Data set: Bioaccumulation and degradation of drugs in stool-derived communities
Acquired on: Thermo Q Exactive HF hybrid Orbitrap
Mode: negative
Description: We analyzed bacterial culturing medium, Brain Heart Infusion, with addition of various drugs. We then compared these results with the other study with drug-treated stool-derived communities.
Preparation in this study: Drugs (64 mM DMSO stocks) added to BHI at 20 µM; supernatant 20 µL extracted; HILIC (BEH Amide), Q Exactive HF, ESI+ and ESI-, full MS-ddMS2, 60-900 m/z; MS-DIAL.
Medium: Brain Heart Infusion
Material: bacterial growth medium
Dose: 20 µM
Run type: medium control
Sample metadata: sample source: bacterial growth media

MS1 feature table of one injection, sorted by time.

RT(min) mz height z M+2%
2.28 113.007 1.5e5 - -
2.28 184.072 7.4e5 - -
2.28 279.012 6.5e5 - -
2.28 120.927 5.8e5 - -
2.28 360.977 4.5e5 - -
2.28 257.162 4.3e5 - -
2.28 249.088 3.5e5 - -
2.28 196.072 3.3e5 - -
2.29 467.191 1.4e6 1 -
2.29 406.118 1.1e6 - -
2.29 445.128 1.1e6 - -
2.29 238.004 1.0e6 - -
2.29 316.140 8.3e5 - -
2.29 490.079 5.5e5 - -
2.29 241.038 5.5e5 - -
2.29 165.068 5.2e5 - -
2.29 210.077 4.7e5 - -
2.29 240.001 4.0e5 - -
2.29 208.114 3.7e5 - -
2.29 116.050 3.7e5 - -
2.29 316.020 3.1e5 - -
2.29 164.663 2.7e5 - -
2.29 405.927 2.7e5 - -
2.29 163.482 2.6e5 - -
2.29 62.008 2.4e5 - -
2.29 325.000 2.3e5 - -
2.29 321.966 2.3e5 - -
2.29 236.104 2.3e5 - -
2.29 62.009 2.1e5 - -
2.29 310.002 1.9e5 - -
2.29 71.761 1.4e5 - -
2.29 313.117 1.4e5 - -
2.30 291.146 1.5e6 1 -
2.30 417.226 9.3e5 1 -
2.30 499.918 7.3e5 - -
2.30 397.246 6.8e5 - -
2.30 454.967 6.7e5 - -
2.30 242.078 6.4e5 - -
2.30 551.320 5.2e5 - -
2.30 288.084 4.6e5 - -
2.30 410.170 3.7e5 - -
2.30 303.168 3.5e5 - -
2.30 292.075 3.2e5 - -
2.30 551.153 3.0e5 - -
2.30 238.131 2.6e5 - -
2.30 543.191 2.4e5 - -
2.30 342.179 2.3e5 - -
2.30 538.929 2.3e5 - -
2.30 489.889 2.2e5 - -
2.30 501.916 2.0e5 - -
2.30 384.154 1.5e5 - -
2.31 583.879 3.7e5 - -
2.31 667.841 1.8e5 - -
2.31 245.093 1.7e5 - -
2.31 211.082 1.6e5 - -
2.31 312.193 1.3e5 - -
2.31 151.060 1.4e6 1 -
2.31 431.230 4.7e5 1 -
2.31 130.963 3.8e5 - -
2.31 333.122 3.5e5 - -
2.31 370.815 3.1e5 - -
2.31 337.152 3.0e5 - -
2.31 300.135 2.1e5 - -
2.31 282.156 1.6e5 - -
2.32 464.805 1.3e6 1 38
2.32 363.179 1.1e6 - -
2.32 291.099 1.0e6 1 -
2.32 381.972 6.8e5 - -
2.32 128.987 6.6e5 - -
2.32 247.112 6.6e5 - -
2.32 298.010 6.1e5 - -
2.32 425.205 5.0e5 1 -
2.32 409.184 4.9e5 1 -
2.32 465.933 4.4e5 - -
2.32 286.853 4.1e5 - -
2.32 632.728 4.0e5 - -
2.32 550.765 3.7e5 - -
2.32 549.895 3.3e5 - -
2.32 262.128 2.2e5 - -
2.32 634.727 2.1e5 - -
2.32 345.086 2.1e5 - -
2.32 716.690 2.0e5 - -
2.32 383.970 2.0e5 - -
2.32 375.060 1.9e5 - -
2.32 288.851 1.7e5 - -
2.32 718.688 1.6e5 - -
2.32 551.892 1.5e5 - -
2.32 279.084 1.4e5 - -
2.33 299.138 9.7e5 - -
2.33 548.767 9.2e5 - -
2.33 200.067 5.2e5 - -
2.33 170.057 4.4e5 - -
2.33 633.856 2.4e5 - -
2.33 454.776 2.3e5 - -
2.33 439.220 2.1e5 - -
2.33 128.965 1.9e5 - -
2.33 398.249 1.3e5 - -
2.33 243.062 6.4e5 - -
2.33 197.066 6.3e5 - -
2.33 429.218 4.9e5 1 -
2.33 224.115 3.2e5 - -
2.33 176.092 3.1e5 - -
2.33 372.812 1.8e5 - -
2.34 318.157 1.2e6 - -
2.34 311.102 1.1e6 1 7
2.34 293.151 7.2e5 1 -
2.34 310.151 6.9e5 - -
2.34 364.163 4.6e5 - -
2.34 468.148 2.6e5 - -
2.34 196.947 2.2e5 - -
2.34 377.112 1.3e5 - -
2.35 332.165 5.5e5 1 -
2.35 333.178 5.0e5 - -
2.35 287.173 4.7e5 - -
2.35 395.063 1.7e5 - -
2.35 498.203 1.6e5 - -
2.35 243.171 1.3e5 - -
2.36 237.099 3.2e5 - -
2.36 228.137 2.1e5 - -
2.36 144.991 1.6e5 - -
2.36 357.214 6.4e5 1 -
2.36 560.276 5.9e5 - -
2.36 210.124 4.4e5 - -
2.36 185.045 4.1e5 - -
2.36 389.194 2.2e5 - -
2.36 455.288 2.0e5 - -
2.36 232.119 1.5e5 - -
2.36 260.071 1.5e5 - -
2.36 528.341 1.4e5 - -
2.37 113.024 1.4e6 1 -
2.37 265.989 1.3e6 - -
2.37 360.131 7.3e5 1 -
2.37 210.088 6.7e5 - -
2.37 361.107 6.5e5 - -
2.37 229.083 6.3e5 - -
2.37 480.257 5.7e5 1 -
2.37 336.170 5.6e5 - -
2.37 360.099 5.4e5 - -
2.37 364.188 5.1e5 - -
2.37 448.230 4.6e5 - -
2.37 267.986 4.2e5 - -
2.37 362.176 4.0e5 - -
2.37 377.193 3.9e5 - -
2.37 172.061 3.4e5 - -
2.37 180.899 2.5e5 - -
2.37 263.117 2.4e5 - -
2.37 194.012 2.3e5 - -
2.37 231.098 2.1e5 - -
2.37 229.049 2.0e5 - -
2.37 424.122 1.9e5 - -
2.37 218.103 1.8e5 - -
2.37 279.099 1.8e5 - -
2.37 94.980 1.7e5 - -
2.37 366.180 1.6e5 - -
2.37 346.162 1.6e5 - -
2.37 275.010 1.6e5 - -
2.37 359.979 1.6e5 - -
2.37 239.078 1.5e5 - -
2.37 477.284 1.5e5 - -
2.37 140.985 1.3e5 - -
2.38 527.247 1.1e6 1 -
2.38 71.013 1.0e6 - -
2.38 266.088 9.8e5 - -
2.38 68.995 8.3e5 - -
2.38 254.067 8.1e5 1 -
2.38 143.034 8.0e5 - -
2.38 256.059 6.7e5 - -
2.38 406.105 5.6e5 - -
2.38 201.088 5.0e5 - -
2.38 401.241 5.0e5 - -
2.38 348.160 4.9e5 1 -
2.38 61.987 4.6e5 - -
2.38 350.172 4.3e5 1 -
2.38 491.194 4.3e5 - -
2.38 220.082 4.0e5 - -
2.38 334.178 4.0e5 - -
2.38 128.071 3.5e5 - -
2.38 537.304 3.5e5 - -
2.38 272.125 3.4e5 - -
2.38 275.089 3.0e5 - -
2.38 284.071 2.9e5 - -
2.38 274.022 2.8e5 - -
2.38 258.056 2.8e5 - -
2.38 149.045 2.7e5 - -
2.38 389.183 2.5e5 - -
2.38 242.052 2.5e5 - -
2.38 94.994 2.3e5 - -
2.38 352.164 2.2e5 - -
2.38 235.072 2.2e5 - -
2.38 301.141 2.1e5 - -
2.38 399.188 2.1e5 - -
2.38 454.267 1.9e5 - -
2.38 240.099 1.9e5 - -
2.38 385.246 1.9e5 - -
2.38 286.141 1.8e5 - -
2.38 338.167 1.7e5 - -
2.38 461.241 1.7e5 1 -
2.38 289.141 1.6e5 - -
2.38 415.256 1.5e5 - -
2.38 492.257 1.4e5 - -
2.38 296.099 1.1e6 1 -
2.38 201.124 7.2e5 - -
2.38 545.283 6.4e5 1 -
2.38 189.040 5.7e5 - -
2.38 364.128 5.4e5 - -
2.38 366.046 5.2e5 - -
2.38 819.427 4.4e5 1 -
2.38 395.168 3.8e5 - -
2.38 313.114 3.6e5 - -
2.38 324.193 3.5e5 - -
2.38 371.230 3.2e5 - -
2.38 354.126 3.1e5 - -
2.38 501.304 3.0e5 - -
2.38 427.256 3.0e5 - -
2.38 311.108 2.6e5 - -
2.38 615.315 2.6e5 - -
2.38 174.077 2.4e5 - -
2.38 74.024 2.2e5 - -
2.38 243.146 1.7e5 - -
2.38 429.272 1.7e5 - -
2.38 334.076 1.5e5 - -
2.38 271.094 1.4e5 - -
2.38 452.215 1.3e5 - -
2.38 159.029 1.3e5 - -
2.39 427.176 1.5e6 1 -
2.39 174.040 1.2e6 - -
2.39 117.018 9.4e5 - -
2.39 279.135 9.0e5 - -
2.39 356.183 7.5e5 1 -
2.39 393.200 7.0e5 - -
2.39 551.284 6.9e5 1 -
2.39 241.094 5.8e5 - -
2.39 387.150 5.2e5 1 -
2.39 399.164 4.4e5 - -
2.39 283.069 3.4e5 - -
2.39 453.235 2.6e5 - -
2.39 147.066 1.9e5 - -
2.39 366.125 1.8e5 - -
2.39 440.252 1.8e5 - -
2.40 188.056 9.6e5 1 -
2.40 146.938 4.5e5 - -
2.40 367.154 2.6e5 - -
2.40 137.986 2.1e5 - -
2.40 420.235 1.7e5 - -
2.40 102.055 1.3e5 - -
2.41 190.928 7.2e5 - -
2.41 226.131 6.5e5 - -
2.41 534.297 3.7e5 - -
2.41 514.325 2.0e5 - -
2.41 525.305 1.5e5 - -
2.41 400.170 1.4e6 1 -
2.41 335.182 3.9e5 - -
2.41 298.177 2.3e5 - -
2.41 329.133 2.2e5 - -
2.41 264.055 1.5e5 - -
2.41 253.119 1.3e5 - -
2.42 573.362 1.2e6 1 -
2.42 310.078 1.1e6 1 -
2.42 502.325 9.8e5 - -
2.42 157.061 4.2e5 - -
2.42 417.199 4.1e5 - -
2.42 71.544 1.6e5 - -
2.42 71.545 1.6e5 - -
2.42 100.003 1.5e5 - -
2.42 242.187 1.3e5 - -
2.42 443.215 1.3e5 - -
2.43 219.044 9.2e5 - -
2.43 728.346 8.7e5 1 10
2.43 202.072 5.8e5 - -
2.43 633.326 5.4e5 1 -
2.43 447.246 4.2e5 - -
2.43 349.173 3.5e5 - -
2.43 232.082 2.9e5 - -
2.43 399.108 2.7e5 - -
2.43 374.087 2.6e5 - -
2.43 126.055 1.9e5 - -
2.43 369.214 1.9e5 - -
2.43 337.126 1.7e5 - -
2.43 373.173 1.6e5 - -
2.43 251.117 1.6e5 - -
2.43 803.378 1.3e5 - -
2.43 454.133 1.3e5 - -
2.43 387.225 9.6e5 1 -
2.43 146.045 8.6e5 - -
2.43 61.987 7.9e5 - -
2.43 241.083 4.4e5 - -
2.43 369.178 3.9e5 1 -
2.43 343.199 3.9e5 - -
2.43 98.024 3.8e5 - -
2.43 516.250 3.4e5 - -
2.43 370.136 3.4e5 - -
2.43 201.088 3.3e5 - -
2.43 368.120 2.9e5 - -
2.43 513.304 2.8e5 - -
2.43 484.278 2.4e5 - -
2.43 243.099 2.3e5 - -
2.43 326.109 2.1e5 - -
2.43 273.109 1.8e5 - -
2.43 272.125 1.8e5 - -
2.43 284.045 1.8e5 - -
2.43 356.066 1.7e5 - -
2.43 419.207 1.7e5 - -
2.43 836.432 1.6e5 - -
2.43 283.945 1.6e5 - -
2.43 421.147 1.5e5 - -
2.43 315.120 1.5e5 - -
2.43 413.241 1.5e5 - -
2.43 212.056 1.4e5 - -
2.44 287.125 1.1e6 1 -
2.44 293.974 8.5e5 - -
2.44 301.141 8.1e5 1 -
2.44 355.162 7.8e5 1 -
2.44 448.230 7.3e5 1 -
2.44 277.119 7.1e5 1 -
2.44 397.020 4.7e5 - -
2.44 176.002 4.5e5 - -
2.44 335.073 3.7e5 - -
2.44 273.088 3.5e5 - -
2.44 201.051 3.5e5 - -
2.44 274.120 3.1e5 - -
2.44 193.073 3.1e5 - -
2.44 158.045 2.6e5 - -
2.44 294.083 2.6e5 - -
2.44 275.089 2.6e5 - -
2.44 185.093 2.3e5 - -
2.44 157.025 2.2e5 - -
2.44 237.099 2.2e5 - -
2.44 492.257 2.0e5 - -
2.44 267.010 1.9e5 - -
2.44 469.230 1.7e5 - -
2.44 401.241 1.6e5 - -
2.44 357.178 1.5e5 - -
2.44 337.089 1.4e5 - -
2.44 457.183 1.4e5 - -
2.44 245.114 1.4e5 - -
2.44 454.183 1.4e5 - -
2.44 96.969 1.4e5 - -
2.44 391.138 1.3e5 - -
2.44 240.099 1.3e5 - -
2.45 259.049 1.0e6 - -
2.45 242.052 8.9e5 1 -
2.45 302.136 7.2e5 - -
2.45 78.985 5.9e5 - -
2.45 191.019 5.6e5 - -
2.45 304.134 4.7e5 - -
2.45 351.060 4.3e5 - -
2.45 257.114 3.7e5 - -
2.45 219.077 3.4e5 - -
2.45 147.029 3.2e5 - -
2.45 274.093 3.0e5 - -
2.45 362.176 2.9e5 - -
2.45 429.199 2.9e5 - -
2.45 156.093 2.9e5 - -
2.45 471.283 2.9e5 - -
2.45 367.105 2.8e5 - -
2.45 243.062 2.6e5 - -
2.45 334.978 2.5e5 - -
2.45 218.067 2.3e5 - -
2.45 287.968 2.3e5 - -
2.45 617.277 2.2e5 - -
2.45 345.130 2.0e5 - -
2.45 387.061 1.8e5 - -
2.45 246.062 1.8e5 - -
2.45 206.057 1.8e5 - -
2.45 301.177 1.8e5 - -
2.45 314.136 1.7e5 - -
2.45 385.173 1.4e5 - -
2.45 231.098 1.2e6 - -
2.45 187.072 1.1e6 - -
2.45 187.941 8.5e5 - -
2.45 366.180 8.2e5 1 27
2.45 445.183 7.7e5 1 -
2.45 756.395 7.1e5 1 14
2.45 510.267 5.8e5 1 -
2.45 442.267 2.5e5 - -
2.45 229.937 2.2e5 - -
2.45 316.115 1.9e5 - -
2.45 367.136 1.7e5 - -
2.45 375.177 1.4e5 - -
2.45 233.930 1.4e5 - -
2.45 217.013 1.3e5 - -
2.46 272.162 4.5e5 - -
2.46 232.931 4.1e5 1 -
2.46 217.083 2.0e5 - -
2.46 272.024 1.7e5 - -
2.46 249.019 1.5e5 - -
2.46 175.024 1.5e5 - -
2.47 142.050 1.4e6 - -
2.47 279.135 7.6e5 1 -
2.47 322.114 7.2e5 - -
2.47 376.188 4.4e5 - -
2.47 363.178 3.2e5 - -
2.47 144.077 2.6e5 - -
2.47 501.200 2.5e5 - -
2.47 470.262 2.1e5 - -
2.47 323.101 2.1e5 - -
2.47 459.199 2.0e5 - -
2.47 392.183 1.3e5 - -
2.48 305.081 1.1e6 - -
2.48 365.120 9.8e5 - -
